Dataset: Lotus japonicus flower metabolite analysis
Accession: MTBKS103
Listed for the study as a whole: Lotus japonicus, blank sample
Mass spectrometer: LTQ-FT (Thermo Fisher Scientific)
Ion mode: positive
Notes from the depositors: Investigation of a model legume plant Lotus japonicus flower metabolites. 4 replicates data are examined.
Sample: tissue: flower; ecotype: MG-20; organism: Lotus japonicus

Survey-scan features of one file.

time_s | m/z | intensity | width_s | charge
2220 | 391.285 | 1.3e4 | 30 | -
2220 | 601.157 | 1.7e4 | 6 | -
2221 | 786.307 | 1.5e4 | 6 | -
2222 | 1065.258 | 4.5e4 | 7 | 1
2222 | 1179.330 | 2.0e4 | 4 | -
2223 | 1060.302 | 2.6e4 | 7 | -
2224 | 256.175 | 4.2e4 | 4 | -
2224 | 725.233 | 2.8e4 | 7 | -
2224 | 433.114 | 2.4e4 | 14 | -
2225 | 250.210 | 9.0e3 | 22 | -
2226 | 611.164 | 2.3e4 | 18 | -
2228 | 624.231 | 1.7e4 | 8 | -
2228 | 266.229 | 1.2e4 | 10 | -
2229 | 511.166 | 1.6e4 | 13 | -
2229 | 581.163 | 1.3e4 | 4 | -
2233 | 250.210 | 9.8e3 | 6 | -
2234 | 510.149 | 1.0e4 | 6 | -
2236 | 1066.261 | 1.3e4 | 7 | -
2237 | 931.212 | 3.6e4 | 15 | -
2237 | 260.113 | 8.9e3 | 5 | -
2237 | 482.131 | 7.1e3 | 3 | -
2239 | 721.238 | 5.9e4 | 7 | 1
2239 | 1203.352 | 3.6e4 | 4 | -
2241 | 256.175 | 4.6e4 | 3 | -
2241 | 388.256 | 9.8e3 | 3 | -
2242 | 372.260 | 1.2e4 | 9 | -
2243 | 266.229 | 1.4e4 | 13 | -
2246 | 303.050 | 4.8e4 | 28 | -
2247 | 1394.315 | 4.5e4 | 14 | 1
2247 | 667.301 | 3.3e4 | 10 | -
2247 | 391.285 | 1.2e4 | 6 | -
2248 | 207.157 | 6.7e4 | 2 | -
2248 | 468.112 | 2.0e4 | 27 | -
2248 | 260.113 | 1.0e4 | 9 | -
2249 | 239.150 | 1.9e4 | 1 | -
2249 | 1393.311 | 6.3e4 | 14 | -
2250 | 668.306 | 1.4e4 | 3 | -
2250 | 949.179 | 1.7e4 | 4 | -
2250 | 974.263 | 1.6e4 | 15 | -
2251 | 240.180 | 4.3e4 | 2 | -
2251 | 947.235 | 3.7e4 | 18 | -
2251 | 1410.339 | 2.7e4 | 17 | 1
2251 | 1180.231 | 1.6e4 | 11 | 2
2252 | 1181.233 | 1.7e4 | 7 | -
2253 | 716.128 | 3.2e4 | 8 | 2
2253 | 948.178 | 2.4e4 | 12 | 2
2253 | 948.237 | 1.4e4 | 6 | -
2253 | 1412.353 | 1.1e4 | 3 | -
2254 | 277.139 | 1.7e4 | 4 | -
2254 | 983.125 | 1.2e4 | 10 | -
2254 | 207.160 | 5.0e4 | 2 | -
2254 | 484.078 | 2.4e4 | 10 | -
2254 | 354.176 | 1.5e4 | 8 | -
2254 | 293.055 | 1.5e4 | 9 | -
2254 | 1013.160 | 1.2e4 | 4 | -
2256 | 1043.273 | 1.7e4 | 11 | -
2256 | 488.090 | 1.7e4 | 14 | -
2257 | 580.177 | 1.4e4 | 15 | -
2258 | 372.260 | 1.4e4 | 19 | -
2260 | 617.361 | 2.2e4 | 7 | -
2260 | 612.325 | 2.9e4 | 8 | 1
2260 | 599.329 | 1.2e4 | 5 | -
2260 | 590.262 | 2.1e4 | 10 | -
2260 | 581.152 | 1.9e4 | 8 | -
2261 | 596.200 | 1.7e4 | 7 | -
2261 | 322.296 | 9.4e3 | 3 | -
2262 | 616.356 | 4.7e4 | 9 | -
2263 | 767.146 | 1.3e4 | 6 | -
2263 | 1343.239 | 7.5e3 | 4 | -
2263 | 285.210 | 1.2e4 | 5 | -
2266 | 388.257 | 1.9e4 | 2 | -
2267 | 484.313 | 1.8e4 | 8 | -
2267 | 860.220 | 1.4e4 | 10 | -
2267 | 391.285 | 1.2e4 | 41 | -
2267 | 864.174 | 1.1e4 | 12 | -
2268 | 1139.280 | 2.4e4 | 11 | -
2268 | 1175.170 | 2.2e4 | 12 | 1
2268 | 282.069 | 1.9e4 | 10 | -
2268 | 896.110 | 1.4e4 | 12 | -
2269 | 520.316 | 1.6e4 | 8 | -
2269 | 746.348 | 1.3e4 | 7 | -
2270 | 1160.200 | 5.3e4 | 14 | 1
2270 | 860.161 | 2.4e4 | 10 | 2
2270 | 440.069 | 2.0e4 | 29 | 2
2270 | 1418.345 | 1.8e4 | 7 | 2
2270 | 1143.232 | 1.3e4 | 11 | -
2270 | 720.607 | 9.2e3 | 4 | -
2271 | 207.159 | 4.5e4 | 4 | -
2271 | 1138.276 | 4.3e4 | 12 | -
2271 | 895.107 | 2.9e4 | 14 | -
2271 | 584.111 | 1.8e4 | 14 | -
2271 | 580.159 | 1.2e4 | 9 | -
2271 | 885.153 | 9.1e3 | 8 | -
2271 | 1419.846 | 8.6e3 | 4 | -
2271 | 475.148 | 4.1e3 | 5 | -
2272 | 580.100 | 3.4e4 | 14 | 2
2272 | 883.152 | 8.4e3 | 4 | -
2273 | 742.296 | 1.2e4 | 7 | -
2274 | 303.048 | 2.4e4 | 12 | -
2274 | 654.242 | 5.1e4 | 12 | 1
